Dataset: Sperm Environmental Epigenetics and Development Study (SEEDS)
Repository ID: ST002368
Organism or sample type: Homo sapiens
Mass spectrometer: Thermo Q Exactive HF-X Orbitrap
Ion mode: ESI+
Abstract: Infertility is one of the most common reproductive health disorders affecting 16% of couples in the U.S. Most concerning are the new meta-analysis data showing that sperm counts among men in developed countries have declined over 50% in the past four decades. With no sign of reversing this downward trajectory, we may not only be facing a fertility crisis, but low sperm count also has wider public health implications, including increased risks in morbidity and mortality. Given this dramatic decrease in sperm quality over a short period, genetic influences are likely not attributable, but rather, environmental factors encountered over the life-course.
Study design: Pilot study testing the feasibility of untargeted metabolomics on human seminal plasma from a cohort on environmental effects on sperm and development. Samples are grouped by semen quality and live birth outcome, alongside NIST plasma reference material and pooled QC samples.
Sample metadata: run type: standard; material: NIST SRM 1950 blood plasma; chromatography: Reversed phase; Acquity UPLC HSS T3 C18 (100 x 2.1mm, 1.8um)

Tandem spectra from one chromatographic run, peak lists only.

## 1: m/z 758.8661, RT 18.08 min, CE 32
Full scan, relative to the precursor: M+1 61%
ms2 = [(184.0736, 999), (86.0965, 107), (125.0000, 64), (185.0778, 27), (184.1021, 25), (60.0811, 21)]

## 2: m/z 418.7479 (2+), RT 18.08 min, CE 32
ms2 = [(478.3287, 999), (359.1689, 726), (163.0159, 648), (184.0740, 566), (86.0960, 517), (149.0239, 420), (124.9999, 409), (71.0851, 319), (526.3276, 277), (335.1656, 188), (267.6786, 182), (352.4360, 167), (140.1559, 162)]

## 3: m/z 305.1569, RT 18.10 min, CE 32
ms2 = [(305.1575, 999), (220.8838, 580), (218.8680, 439), (202.8732, 368), (201.8654, 157), (290.9623, 152), (219.8753, 146), (67.9351, 135), (203.8799, 122), (234.8985, 106), (242.9051, 85), (51.9403, 82), (216.8898, 66), (221.8839, 59), (230.8665, 48), (84.9378, 43), (217.8564, 41), (232.8822, 37), (272.9473, 34), (102.9485, 33), (184.8638, 25), (200.8582, 23), (236.8781, 22), (204.8837, 21), (276.8541, 21), (277.8525, 18), (183.8550, 18), (185.8693, 16)]

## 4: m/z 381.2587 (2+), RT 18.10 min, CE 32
ms2 = [(184.0743, 999), (100.1124, 376), (235.0278, 289), (105.0337, 262), (132.2993, 241), (521.3824, 235), (472.9837, 210), (110.0245, 189), (84.8851, 189), (57.2871, 188)]

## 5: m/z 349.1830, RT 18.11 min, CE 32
ms2 = [(349.1830, 999), (320.9600, 78), (302.9460, 59), (272.9823, 52), (218.8881, 46), (200.8776, 46), (216.8726, 40), (232.9071, 10), (338.9713, 10), (139.0153, 9), (201.8812, 9)]

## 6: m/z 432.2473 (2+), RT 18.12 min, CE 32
ms2 = [(478.3287, 999), (184.0732, 717), (86.0964, 587), (163.0150, 223), (479.3298, 214), (125.0006, 207), (502.3275, 146), (419.2581, 137), (361.1796, 108), (528.3361, 97), (155.9621, 94), (189.0062, 81), (335.1626, 63), (140.9848, 60), (157.0173, 51), (169.9775, 49), (480.3392, 49), (386.1676, 48), (71.0730, 45), (550.3349, 43), (106.2291, 41), (109.1000, 39), (263.0573, 39), (844.8198, 39), (131.0009, 38), (313.2729, 38), (181.0232, 37), (61.8987, 37)]

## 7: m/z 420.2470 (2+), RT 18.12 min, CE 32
ms2 = [(478.3295, 999), (86.0965, 434), (184.0734, 433), (479.3315, 202), (163.0155, 186), (362.1654, 163), (124.9999, 158), (155.9615, 79), (181.0251, 62), (211.0271, 55), (185.0119, 50), (71.0731, 44), (361.1700, 44), (526.3274, 39), (170.9958, 39), (223.0267, 38), (212.0251, 37), (360.1601, 37), (363.1661, 36), (169.9781, 35), (140.9850, 34), (182.9949, 33), (168.9728, 30), (171.9940, 29), (229.0383, 29), (95.0860, 29), (71.0859, 29), (165.0217, 29)]

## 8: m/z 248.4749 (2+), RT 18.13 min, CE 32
ms2 = [(227.4522, 999), (188.0221, 515), (159.0651, 515), (220.4436, 397), (227.9504, 333), (146.9737, 332), (236.4571, 316), (234.0262, 245), (233.1525, 219), (289.9186, 203), (189.0051, 187), (235.0157, 186), (205.0027, 178), (229.4456, 167), (147.9905, 164), (220.0391, 162), (216.0917, 159), (220.9426, 158), (236.9550, 156), (217.0104, 154), (99.0444, 151), (290.9100, 139), (216.0213, 134), (186.0063, 122), (140.9832, 118), (219.8734, 117), (310.3488, 116), (234.4598, 115)]

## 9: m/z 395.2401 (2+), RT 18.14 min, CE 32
ms2 = [(218.8680, 999), (184.0735, 843), (478.3305, 756), (366.9377, 736), (348.9230, 690), (81.2545, 613), (239.9953, 597), (86.0975, 596), (516.4124, 573), (312.1436, 565), (69.7555, 556)]

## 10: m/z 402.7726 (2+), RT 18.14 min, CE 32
ms2 = [(327.2166, 999), (478.3286, 584), (328.2186, 215), (86.0967, 166), (184.0738, 120), (419.2535, 87), (479.3289, 84), (163.0160, 78), (125.0001, 63), (377.2520, 56), (345.2295, 53), (360.8987, 47), (342.8875, 39), (218.8695, 38), (302.7590, 38), (377.7542, 36), (729.1068, 33), (378.2541, 33), (476.0750, 29), (156.3365, 29), (185.0866, 28), (327.1417, 27)]

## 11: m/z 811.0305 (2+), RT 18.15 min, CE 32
ms2 = [(526.3297, 999), (478.3291, 660), (184.0734, 363), (527.3326, 225), (125.0000, 150), (496.2338, 144), (479.3320, 121), (599.5049, 116), (181.0260, 107), (163.0154, 103), (1095.7317, 79), (497.2310, 78), (313.2735, 76), (1094.7330, 70), (363.9854, 69), (839.4879, 63), (419.2566, 53), (1143.7195, 48), (185.0762, 45), (1096.7373, 38), (1142.7489, 37), (544.2377, 37), (600.5021, 34), (682.9055, 31), (962.4949, 27), (498.2343, 27), (582.2468, 25), (119.0855, 25)]

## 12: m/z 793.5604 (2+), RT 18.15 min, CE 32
ms2 = [(184.0734, 999), (146.9818, 212), (804.5503, 207), (621.4841, 191), (526.3292, 137), (782.5657, 117), (805.5529, 115), (745.4747, 114), (622.4883, 98), (125.0000, 85), (478.3290, 66), (746.4844, 56), (781.5574, 51), (783.5802, 44), (185.0760, 44), (806.5469, 36), (599.4996, 35), (780.5554, 33), (793.5496, 32), (597.4891, 29), (598.5021, 25), (527.3250, 25), (722.4764, 23), (313.2734, 20), (623.4915, 20)]

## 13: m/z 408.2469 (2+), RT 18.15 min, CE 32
ms2 = [(478.3291, 999), (86.0964, 524), (338.1649, 413), (184.0733, 323), (163.0158, 227), (479.3334, 195), (337.1664, 167), (125.0000, 159), (502.3293, 128), (189.0060, 123), (419.2553, 105), (190.0043, 99), (339.1654, 87), (174.9899, 78), (226.0409, 65), (240.0548, 64), (185.0132, 62), (476.3157, 62), (171.9937, 55), (155.9612, 55), (239.0566, 51), (181.0235, 50), (225.0428, 49), (170.9957, 47), (203.0228, 47), (71.0730, 46), (95.0857, 44), (186.0097, 41)]

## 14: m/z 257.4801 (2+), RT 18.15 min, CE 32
ms2 = [(210.9719, 999), (180.9615, 774), (196.9573, 721), (194.9771, 478), (217.8854, 401), (125.0275, 374), (202.8856, 343), (224.9887, 275), (227.4536, 230), (218.8804, 226), (140.0685, 198), (214.9659, 192), (104.1084, 157), (219.8831, 142), (228.9853, 141), (80.9440, 124), (220.8915, 121), (296.4636, 116), (181.9614, 114), (50.8276, 109)]

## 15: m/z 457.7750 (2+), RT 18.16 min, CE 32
ms2 = [(478.3316, 999), (479.3279, 269), (184.0732, 239), (238.5274, 189)]

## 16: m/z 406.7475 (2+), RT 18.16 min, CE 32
ms2 = [(335.1665, 999), (478.3293, 923), (86.0964, 415), (334.1695, 244), (479.3326, 176), (333.1516, 175), (163.0153, 172), (502.3307, 146), (336.1684, 140), (125.0000, 123), (184.0747, 115), (329.1829, 103), (419.2523, 88), (331.1351, 55), (309.1528, 42), (321.2290, 39), (95.0861, 39), (503.3365, 36), (337.1753, 36), (311.1695, 35), (71.0732, 29), (72.9375, 28), (237.0594, 28), (283.1152, 27), (255.0699, 25), (476.3158, 24), (181.0262, 23), (81.0702, 23)]

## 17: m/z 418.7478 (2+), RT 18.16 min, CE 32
ms2 = [(478.3297, 999), (359.1673, 821), (86.0963, 380), (358.1718, 242), (163.0158, 232), (479.3316, 220), (124.9996, 164), (360.1669, 105), (184.0735, 104), (181.0258, 65), (357.1514, 59), (526.3232, 57), (478.4845, 53), (329.1771, 45), (290.6286, 45), (71.0728, 44), (178.9792, 37), (311.1594, 33), (95.0855, 33), (302.8190, 31), (109.1003, 30), (166.0602, 28), (72.9369, 28), (71.0855, 27), (91.0544, 25), (105.5701, 24)]

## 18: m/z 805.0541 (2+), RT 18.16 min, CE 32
ms2 = [(621.4849, 999), (745.4780, 610), (146.9818, 531), (622.4889, 212), (746.4789, 126), (599.5029, 91), (313.2730, 71), (489.2385, 36), (119.0857, 20)]

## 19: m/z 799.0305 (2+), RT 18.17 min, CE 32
ms2 = [(478.3290, 999), (502.3294, 831), (526.3298, 782), (184.0735, 364), (496.2345, 255), (479.3334, 197), (163.0158, 195), (125.0000, 191), (527.3329, 184), (503.3344, 179), (575.5051, 170), (497.2345, 126), (181.0259, 101), (363.9863, 98), (599.5013, 84), (1095.7288, 83), (1119.7306, 79), (419.2543, 75), (1118.7332, 64), (1094.7385, 61), (815.4919, 61), (313.2728, 61), (1071.7307, 59), (1070.7335, 56), (576.5035, 53), (443.2595, 53), (498.2274, 49), (839.4949, 45)]

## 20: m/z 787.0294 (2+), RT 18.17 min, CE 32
ms2 = [(502.3293, 999), (478.3292, 578), (503.3329, 306), (184.0735, 223), (479.3329, 169), (575.5033, 158), (163.0156, 158), (125.0000, 132), (497.2338, 114), (496.2332, 112), (1071.7296, 90), (576.5065, 79), (443.2556, 77), (815.4889, 77), (498.2316, 65), (1072.7317, 62), (363.9854, 57), (419.2552, 50), (504.3367, 50), (1095.7356, 38), (521.2327, 38), (816.4879, 37), (558.2482, 36), (520.2334, 36), (181.0256, 34), (1096.7230, 30), (109.1012, 27), (185.0763, 24)]

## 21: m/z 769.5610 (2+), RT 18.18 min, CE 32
ms2 = [(184.0735, 999), (780.5507, 254), (502.3289, 151), (146.9818, 145), (758.5689, 140), (597.4863, 121), (721.4769, 119), (125.0002, 66), (478.3273, 66), (781.5536, 66), (575.5008, 46), (759.5684, 33), (185.0775, 32), (598.4839, 31), (1036.7887, 25), (722.4736, 22), (769.5500, 20)]

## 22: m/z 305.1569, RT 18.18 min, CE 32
ms2 = [(220.8838, 999), (305.1573, 803), (218.8682, 774), (202.8733, 647), (290.9638, 274), (219.8751, 245), (201.8655, 238), (67.9349, 216), (203.8800, 191), (234.9003, 150), (242.9054, 123), (51.9404, 122), (221.8842, 108), (216.8878, 102), (230.8675, 82), (84.9373, 64), (217.8582, 55), (184.8612, 54), (232.8815, 50), (102.9483, 42), (272.9521, 41), (220.9336, 36), (294.9591, 36), (204.8798, 33), (200.8557, 31), (144.9591, 29), (185.8676, 26)]

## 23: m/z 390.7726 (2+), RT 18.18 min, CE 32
ms2 = [(321.2281, 999), (478.3308, 997), (303.2175, 753), (86.0962, 275), (322.2303, 197), (282.9362, 181), (149.0229, 180), (335.2431, 175), (304.2178, 159), (376.9235, 158), (163.0139, 148), (479.3282, 110), (300.9405, 100), (419.2535, 83), (124.9998, 71), (181.0246, 69), (57.0704, 62), (95.0852, 60), (75.2415, 54), (84.9371, 52), (217.9959, 51)]

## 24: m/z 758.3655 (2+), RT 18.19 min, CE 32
ms2 = [(184.0734, 999), (125.0000, 52)]

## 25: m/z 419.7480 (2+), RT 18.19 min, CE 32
ms2 = [(478.3272, 999), (163.0157, 561), (184.0732, 484), (86.0964, 439), (125.0001, 413), (362.1643, 174), (479.3284, 173), (71.0858, 121), (95.0862, 117), (181.0251, 113), (81.0702, 77), (361.1729, 66), (85.1017, 65), (155.9621, 64), (360.1611, 61), (219.0693, 59), (345.1101, 58), (191.0349, 57), (109.1002, 57), (359.1668, 55), (390.9418, 53), (154.5219, 51), (621.9197, 50)]

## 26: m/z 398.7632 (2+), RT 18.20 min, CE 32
ms2 = [(319.1944, 999), (478.3293, 668), (337.2063, 378), (86.0964, 219), (320.1985, 134), (479.3310, 122), (163.0163, 98), (313.2062, 74), (125.0003, 71), (419.2572, 46), (502.3300, 43), (181.0266, 38), (184.0752, 34), (351.2215, 32), (338.2167, 31), (291.7958, 29)]

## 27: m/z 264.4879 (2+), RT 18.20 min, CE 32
ms2 = [(227.4515, 999), (234.4594, 433), (236.4567, 338), (227.9516, 302), (220.4430, 289), (243.4648, 190), (146.9749, 174), (234.9599, 146), (289.9177, 130), (229.4500, 104), (236.9588, 100), (220.9451, 91), (96.9380, 75), (218.4484, 73), (243.9664, 66), (128.9645, 62), (241.8627, 51), (302.8062, 51), (210.8798, 48), (225.4567, 46), (271.9117, 45), (209.8800, 43), (114.9486, 41), (211.4403, 41), (208.8837, 36), (229.9552, 35), (74.9383, 35), (224.8820, 33)]

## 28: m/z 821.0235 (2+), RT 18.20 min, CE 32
ms2 = [(780.5491, 999), (146.9816, 774), (502.3285, 679), (597.4866, 587), (184.0737, 495), (861.4944, 476), (781.5552, 459), (478.3313, 390), (721.4769, 383), (598.4914, 255), (286.9964, 252), (815.4850, 213), (862.4863, 206), (575.5089, 196), (722.4882, 181), (503.3331, 161), (285.9980, 153), (860.4753, 144), (274.9960, 130), (816.4845, 118), (782.5533, 109), (124.9996, 106), (576.5039, 105), (163.0165, 98), (479.3290, 87), (273.9992, 79), (497.2316, 79), (605.2491, 70)]

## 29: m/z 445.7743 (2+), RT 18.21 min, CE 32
ms2 = [(478.3289, 999), (86.0966, 440), (504.3431, 399), (184.0731, 377), (337.1656, 294), (124.9997, 254), (163.0159, 217), (479.3372, 215), (338.1626, 188), (505.3417, 188), (302.7883, 140), (189.0047, 113), (185.0769, 107), (76.8944, 100), (344.9035, 98), (550.3263, 94)]

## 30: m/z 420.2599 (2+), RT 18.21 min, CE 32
ms2 = [(478.3292, 999), (184.0732, 578), (86.0965, 460), (479.3335, 243), (163.0167, 219), (420.2607, 201), (125.0012, 185), (362.1638, 126), (95.0861, 114), (295.0258, 94), (240.1017, 87), (155.9625, 83), (71.0861, 71), (361.1700, 69), (229.0403, 68), (478.4819, 63), (104.1076, 61), (81.0697, 59), (526.3265, 55), (374.3097, 54), (67.0551, 54), (140.9858, 45), (164.7764, 44), (238.1429, 43)]
